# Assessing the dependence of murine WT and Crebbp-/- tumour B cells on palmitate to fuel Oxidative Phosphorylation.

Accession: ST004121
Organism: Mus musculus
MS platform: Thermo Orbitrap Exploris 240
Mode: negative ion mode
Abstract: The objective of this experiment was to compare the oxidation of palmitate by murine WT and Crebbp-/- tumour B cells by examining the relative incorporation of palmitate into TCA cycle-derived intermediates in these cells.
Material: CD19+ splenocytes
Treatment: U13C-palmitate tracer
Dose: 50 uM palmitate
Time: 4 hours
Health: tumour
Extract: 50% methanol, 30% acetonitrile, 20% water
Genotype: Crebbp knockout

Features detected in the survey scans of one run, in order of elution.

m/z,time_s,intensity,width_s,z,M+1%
813.958,546,2.4e5,3,-,-
445.017,546,2.4e5,4,-,-
665.018,546,1.4e5,4,-,-
314.880,546,1.2e5,13,-,-
672.939,546,6.9e5,3,-,-
523.999,546,6.1e5,7,-,-
335.966,546,5.5e5,6,-,-
770.916,546,5.4e5,3,-,-
574.962,546,3.7e5,4,-,-
868.892,546,2.2e5,4,-,-
555.865,546,2.1e5,4,-,-
651.879,546,1.6e5,4,-,-
124.040,546,4.6e4,81,-,-
433.942,547,6.7e5,6,-,-
776.862,547,2.8e5,3,-,-
74.025,547,2.5e5,16,-,-
621.976,547,2.1e5,7,-,-
653.842,547,1.3e5,5,-,-
849.796,547,1.1e5,7,-,-
178.884,547,9.9e4,6,-,-
457.888,547,7.2e4,5,-,-
727.873,548,6.6e5,5,-,-
825.850,548,3.8e5,5,-,-
308.057,549,6.6e5,123,1,8
73.030,549,4.3e5,11,-,-
804.329,549,2.7e5,9,-,-
853.317,549,1.6e5,7,-,-
831.796,549,1.3e5,8,-,-
270.995,549,1.2e5,281,-,-
301.006,549,8.8e4,150,-,-
525.003,549,8.6e4,8,-,-
300.026,549,4.7e4,46,-,-
755.341,550,2.5e5,6,-,-
198.918,550,1.5e5,8,-,-
226.929,550,1.2e5,9,-,-
693.344,550,8.4e4,7,-,-
706.352,550,8.0e4,11,-,-
82.961,550,6.9e4,158,-,-
116.072,550,5.0e4,75,-,-
287.008,550,4.1e4,17,-,-
